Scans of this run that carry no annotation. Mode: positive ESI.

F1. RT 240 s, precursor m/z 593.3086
Product m/z, Int.
107.0442, 55
145.9288, 54
149.0955, 70
191.1057, 72
255.0888, 62
271.1293, 82
319.0373, 64
345.1671, 999
346.1714, 148
347.1740, 142

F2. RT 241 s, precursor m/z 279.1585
Product m/z, Int.
160.0334, 72
195.1365, 78
196.0049, 76
201.0697, 120
203.1025, 237
213.1182, 71
219.1399, 72
231.1335, 137
233.0881, 91
279.1562, 999

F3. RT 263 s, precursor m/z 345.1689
Product m/z, Int.
151.1145, 109
169.1354, 105
258.1623, 119
277.9321, 107
279.0946, 109
283.1693, 127
292.1348, 116
343.1252, 129
343.1877, 161
345.1651, 999

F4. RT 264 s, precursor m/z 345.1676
Product m/z, Int.
83.9323, 117
109.1008, 117
171.1161, 117
183.1055, 145
219.1024, 197
233.1456, 173
343.1436, 191
343.1815, 230
343.2248, 232
345.1691, 999

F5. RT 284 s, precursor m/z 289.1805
Product m/z, Int.
109.0611, 73
149.0944, 85
151.1192, 72
162.1044, 97
191.1420, 116
220.9375, 75
229.0697, 79
240.0858, 73
287.1609, 124
289.1800, 999

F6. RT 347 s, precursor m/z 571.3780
Product m/z, Int.
129.0565, 104
199.0992, 110
199.1441, 112
297.1814, 999
298.1857, 274
315.1930, 154
356.0517, 102
413.2942, 110
472.0949, 102
511.0258, 110

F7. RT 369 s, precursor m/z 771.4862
Product m/z, Int.
137.0588, 96
218.1629, 86
431.2063, 89
685.3715, 86
752.3845, 86
767.3807, 108
768.4284, 86
769.3317, 86
769.3799, 89
771.4835, 999

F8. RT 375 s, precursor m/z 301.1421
Product m/z, Int.
175.1179, 45
194.9144, 43
217.1281, 51
223.1031, 44
225.1353, 43
258.2587, 55
261.1165, 43
277.0341, 48
299.1987, 914
301.1419, 999

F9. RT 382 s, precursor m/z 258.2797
Product m/z, Int.
96.0275, 51
135.0529, 51
175.0512, 48
218.0715, 51
218.9247, 48
236.9569, 50
241.1234, 50
247.1314, 50
256.2993, 151
258.2775, 999

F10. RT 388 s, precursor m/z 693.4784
Product m/z, Int.
155.0919, 123
161.1029, 119
185.1393, 106
255.1048, 104
323.1962, 116
409.2413, 114
558.8234, 112
630.3223, 106
656.0643, 108
693.4784, 999

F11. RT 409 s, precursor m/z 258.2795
Product m/z, Int.
109.1010, 81
137.0613, 77
175.1116, 104
187.1136, 75
207.1693, 77
215.0318, 122
233.0428, 78
240.1020, 74
256.2650, 92
258.2782, 999

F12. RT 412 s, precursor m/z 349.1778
Product m/z, Int.
111.0387, 69
209.1517, 65
219.1783, 62
248.1434, 70
253.1219, 83
306.9323, 65
345.1066, 69
347.2223, 123
347.2592, 104
349.1779, 999

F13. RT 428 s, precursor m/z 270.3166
Product m/z, Int.
133.1033, 57
135.1154, 56
155.1018, 57
177.0616, 56
192.1150, 64
200.0944, 58
221.1984, 56
242.0276, 55
248.8650, 75
270.3163, 999

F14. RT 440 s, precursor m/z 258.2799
Product m/z, Int.
123.0832, 72
147.1153, 120
160.1744, 84
189.1608, 95
200.1084, 73
215.1774, 83
216.0396, 71
241.2657, 72
256.2667, 144
258.2792, 999

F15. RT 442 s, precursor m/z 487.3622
Product m/z, Int.
145.0981, 66
221.1154, 106
385.0331, 66
396.4422, 65
405.2166, 115
410.8613, 86
442.1822, 65
453.5377, 72
485.2964, 68
487.3610, 999

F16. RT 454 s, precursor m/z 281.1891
Product m/z, Int.
90.0141, 34
185.0795, 34
197.0147, 35
214.8649, 38
215.1305, 35
219.1072, 43
269.0060, 38
279.1862, 85
279.2255, 35
281.1869, 999

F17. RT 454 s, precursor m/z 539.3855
Product m/z, Int.
132.0535, 32
189.1113, 34
257.8936, 41
268.7579, 35
281.1873, 999
282.1921, 155
283.1950, 59
299.1989, 161
300.1997, 75
351.1218, 33

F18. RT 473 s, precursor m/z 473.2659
Product m/z, Int.
147.0393, 69
265.1230, 143
285.1187, 70
291.1425, 78
293.1514, 160
294.1544, 222
411.2424, 72
471.2448, 96
471.2862, 79
473.2628, 999

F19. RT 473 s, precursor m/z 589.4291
Product m/z, Int.
235.0887, 124
250.9509, 113
303.1604, 103
412.3796, 107
428.0914, 115
491.6712, 107
551.3063, 115
586.5803, 107
587.3781, 153
589.4257, 999

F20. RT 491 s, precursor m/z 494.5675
Product m/z, Int.
188.0754, 97
191.0733, 100
191.1779, 99
270.3133, 91
288.9207, 250
294.1042, 89
356.9790, 92
467.2841, 92
487.6979, 91
494.5637, 999

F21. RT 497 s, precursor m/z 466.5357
Product m/z, Int.
105.0706, 57
135.0612, 62
137.1358, 83
165.1319, 56
214.0449, 74
314.1682, 52
405.1886, 141
425.2551, 57
447.3413, 56
466.5345, 999

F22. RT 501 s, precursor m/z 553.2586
Product m/z, Int.
183.0649, 67
288.9334, 56
419.1849, 74
432.1690, 64
436.2001, 59
450.6719, 61
479.9620, 61
505.3036, 59
551.3309, 85
553.2559, 999

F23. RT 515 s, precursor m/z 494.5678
Product m/z, Int.
221.1297, 73
226.9518, 93
239.1382, 81
288.9256, 167
343.2170, 79
356.9147, 143
361.9748, 71
407.2218, 75
491.3037, 92
494.5634, 999

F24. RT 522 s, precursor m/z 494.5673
Product m/z, Int.
165.0882, 87
226.9484, 125
240.2711, 87
271.2895, 102
288.9190, 94
355.2589, 97
384.1819, 81
439.2528, 87
492.3331, 96
494.5623, 999

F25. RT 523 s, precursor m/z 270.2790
Product m/z, Int.
111.1183, 70
133.1238, 57
135.0806, 56
141.1596, 79
199.1128, 60
203.0046, 60
226.9871, 57
231.1048, 78
255.1967, 70
270.2802, 999

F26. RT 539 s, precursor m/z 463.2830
Product m/z, Int.
133.1010, 188
193.0653, 218
242.2881, 236
332.9984, 231
360.6631, 205
385.2404, 209
423.6926, 240
445.0540, 214
461.2195, 240
463.2847, 999

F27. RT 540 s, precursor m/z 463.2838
Product m/z, Int.
109.0991, 557
111.1186, 477
151.0856, 504
217.0594, 433
218.1222, 699
223.0737, 654
312.2032, 442
423.2940, 469
450.6653, 433
463.2799, 999

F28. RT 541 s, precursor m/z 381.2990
Product m/z, Int.
144.0859, 89
145.9458, 127
231.9865, 82
264.1710, 94
313.1424, 82
335.8812, 82
359.1265, 84
369.2104, 110
373.2793, 84
381.2967, 999

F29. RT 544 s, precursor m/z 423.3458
Product m/z, Int.
94.0794, 54
179.9975, 52
191.0407, 60
195.0254, 51
245.0523, 51
288.9244, 147
334.0707, 51
402.2455, 56
420.3398, 60
423.3443, 999

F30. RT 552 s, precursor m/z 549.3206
Product m/z, Int.
231.0961, 165
246.1222, 131
364.1604, 125
391.1832, 283
392.1832, 141
406.2110, 999
407.2163, 524
463.2840, 144
491.2757, 387
492.2762, 256

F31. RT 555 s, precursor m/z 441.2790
Product m/z, Int.
192.1647, 105
226.9544, 119
228.1403, 92
298.1970, 92
305.9149, 107
306.1943, 92
345.1989, 92
439.2106, 98
439.3021, 120
441.2735, 999

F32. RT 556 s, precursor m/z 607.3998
Product m/z, Int.
295.0947, 185
350.1451, 367
351.1544, 278
352.1613, 152
407.2160, 999
408.2242, 242
464.2893, 236
492.2859, 202
605.3438, 219
607.3983, 249

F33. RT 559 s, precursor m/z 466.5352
Product m/z, Int.
185.0011, 23
251.1243, 24
255.2095, 24
388.8895, 26
400.8253, 31
448.3102, 47
463.2891, 28
464.1967, 33
464.2712, 26
466.5343, 999

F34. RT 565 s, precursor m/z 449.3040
Product m/z, Int.
183.1426, 121
337.1762, 273
338.1811, 115
381.2960, 121
384.7204, 93
392.2327, 455
393.2366, 660
394.2367, 270
447.2871, 312
449.3034, 999

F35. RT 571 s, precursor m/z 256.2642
Product m/z, Int.
75.9292, 54
113.9285, 55
154.1218, 59
164.0824, 50
171.1137, 53
187.9857, 50
199.1328, 54
203.0786, 54
213.8949, 55
256.2627, 999

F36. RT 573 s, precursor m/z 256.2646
Product m/z, Int.
118.0613, 85
135.1225, 87
161.0903, 64
203.0749, 73
205.9934, 67
224.0941, 74
236.9266, 77
240.0649, 66
242.9662, 76
256.2642, 999

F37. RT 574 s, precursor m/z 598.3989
Product m/z, Int.
165.1304, 61
226.9528, 62
252.8814, 58
449.2672, 55
462.2734, 62
497.2749, 61
595.3113, 85
595.3699, 74
596.4166, 62
598.3973, 999

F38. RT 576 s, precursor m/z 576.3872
Product m/z, Int.
200.9483, 94
226.9497, 113
239.0696, 105
267.0447, 94
314.7291, 107
442.8647, 107
495.5627, 109
555.2999, 98
574.3940, 158
576.3834, 999

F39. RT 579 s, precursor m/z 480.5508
Product m/z, Int.
142.0956, 69
145.0696, 66
249.1461, 73
323.1965, 58
327.1300, 57
416.8585, 56
462.8130, 56
464.3643, 55
477.3103, 72
480.5486, 999

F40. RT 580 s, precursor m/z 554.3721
Product m/z, Int.
158.9627, 37
270.1306, 35
309.0980, 35
352.8936, 34
388.6936, 34
435.3452, 36
543.3781, 57
551.8922, 46
552.3915, 37
554.3719, 999

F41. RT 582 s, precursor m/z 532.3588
Product m/z, Int.
175.0621, 83
232.1377, 149
241.7449, 81
522.3392, 89
523.3677, 104
529.3530, 155
529.8685, 117
530.3623, 150
530.5314, 97
532.3581, 999

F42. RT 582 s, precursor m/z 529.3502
Product m/z, Int.
124.0787, 784
158.9639, 742
232.1316, 642
285.8145, 685
297.2246, 999
325.0015, 713
371.2547, 642
521.3525, 685
521.8575, 642
527.3774, 671

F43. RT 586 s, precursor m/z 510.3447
Product m/z, Int.
135.0643, 67
254.1458, 73
272.9637, 70
292.1277, 83
304.8465, 65
406.4348, 68
493.5612, 74
499.2862, 74
508.5775, 648
510.3423, 999

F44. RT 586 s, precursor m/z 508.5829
Product m/z, Int.
144.0807, 110
166.0920, 94
232.1284, 73
256.2627, 78
373.2260, 109
375.1880, 75
418.2318, 79
466.5528, 84
487.1441, 73
508.5773, 999

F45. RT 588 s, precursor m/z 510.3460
Product m/z, Int.
111.0450, 70
226.9533, 64
272.2085, 63
308.8846, 83
481.2808, 60
499.3540, 66
507.5371, 60
507.8088, 74
508.5775, 550
510.3441, 999

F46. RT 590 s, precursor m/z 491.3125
Product m/z, Int.
133.9866, 135
242.2955, 154
272.2350, 118
325.8209, 130
375.2316, 224
436.2538, 125
488.3315, 999
488.8302, 637
489.3304, 299
491.3157, 186

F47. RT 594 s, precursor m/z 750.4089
Product m/z, Int.
165.1196, 40
459.0580, 41
488.3952, 43
693.3445, 131
709.3834, 999
710.3830, 487
710.4749, 56
711.3834, 657
712.3925, 235
713.3842, 46

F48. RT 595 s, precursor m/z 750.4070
Product m/z, Int.
226.9536, 83
653.3229, 35
693.3441, 75
694.3615, 40
695.3535, 52
709.3845, 999
710.3864, 388
711.3832, 348
712.3849, 205
713.3835, 106

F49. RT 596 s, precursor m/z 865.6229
Product m/z, Int.
165.1321, 125
226.9505, 235
263.1371, 105
388.8604, 106
430.9178, 132
592.8207, 89
661.8001, 110
728.8004, 110
863.6100, 122
865.6223, 999

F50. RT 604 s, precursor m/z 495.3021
Product m/z, Int.
132.0057, 10
220.9263, 10
226.9490, 60
241.1084, 13
249.1479, 11
288.9244, 11
324.3603, 11
362.9291, 26
492.5475, 12
495.3007, 999

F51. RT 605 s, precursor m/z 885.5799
Product m/z, Int.
226.9525, 214
281.1738, 93
410.4712, 164
413.2676, 437
414.2669, 130
494.5653, 337
495.3001, 999
495.5685, 337
496.3060, 206
881.5955, 90

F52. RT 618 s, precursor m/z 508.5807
Product m/z, Int.
103.0928, 433
139.1525, 407
162.0772, 477
205.1490, 407
256.2580, 566
258.1694, 460
284.2906, 999
284.3335, 743
324.8125, 433
506.5614, 460

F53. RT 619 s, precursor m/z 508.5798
Product m/z, Int.
138.1144, 65
141.1601, 56
175.9619, 71
226.9486, 137
244.0723, 57
306.8937, 104
371.1717, 52
459.1469, 56
506.5562, 93
508.5765, 999

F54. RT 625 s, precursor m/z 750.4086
Product m/z, Int.
693.3461, 44
709.3802, 999
710.3837, 503
711.3806, 513
712.3815, 154
713.3830, 43

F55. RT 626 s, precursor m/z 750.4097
Product m/z, Int.
709.3807, 999
710.3800, 488
711.3795, 588
712.3826, 220
713.3882, 43

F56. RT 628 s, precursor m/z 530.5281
Product m/z, Int.
226.9508, 269
229.0643, 52
352.8327, 60
362.9291, 64
375.3817, 53
430.9131, 59
441.2581, 52
449.8030, 51
528.5485, 63
530.5258, 999

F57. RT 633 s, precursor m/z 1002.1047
Product m/z, Int.
95.0452, 104
226.9486, 133
343.2307, 140
362.9204, 156
430.9047, 122
494.5655, 999
495.5682, 555
496.5616, 120
962.8508, 104
999.7974, 120

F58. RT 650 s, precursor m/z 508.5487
Product m/z, Int.
162.9528, 26
171.0986, 20
226.9526, 33
256.2647, 52
371.1645, 27
505.5182, 20
506.3937, 22
506.5288, 29
506.5662, 35
508.5472, 999

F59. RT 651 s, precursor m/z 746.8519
Product m/z, Int.
349.1430, 120
350.1459, 72
390.2249, 86
435.2112, 79
549.3189, 98
550.3245, 89
709.3823, 999
710.3831, 369
711.3812, 340
746.8500, 162

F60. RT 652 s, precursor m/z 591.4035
Product m/z, Int.
226.9543, 146
243.1367, 999
391.2284, 390
417.2792, 185
432.3011, 767
433.3031, 233
448.2982, 727
449.3023, 348
589.3985, 286
591.3994, 354

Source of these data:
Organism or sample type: Cyanobacteria
MS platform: maXis
Preparation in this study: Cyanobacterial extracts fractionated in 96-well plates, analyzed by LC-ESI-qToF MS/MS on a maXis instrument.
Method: LC-ESI-qToF MS/MS, maXis
Data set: Cyanobacteria
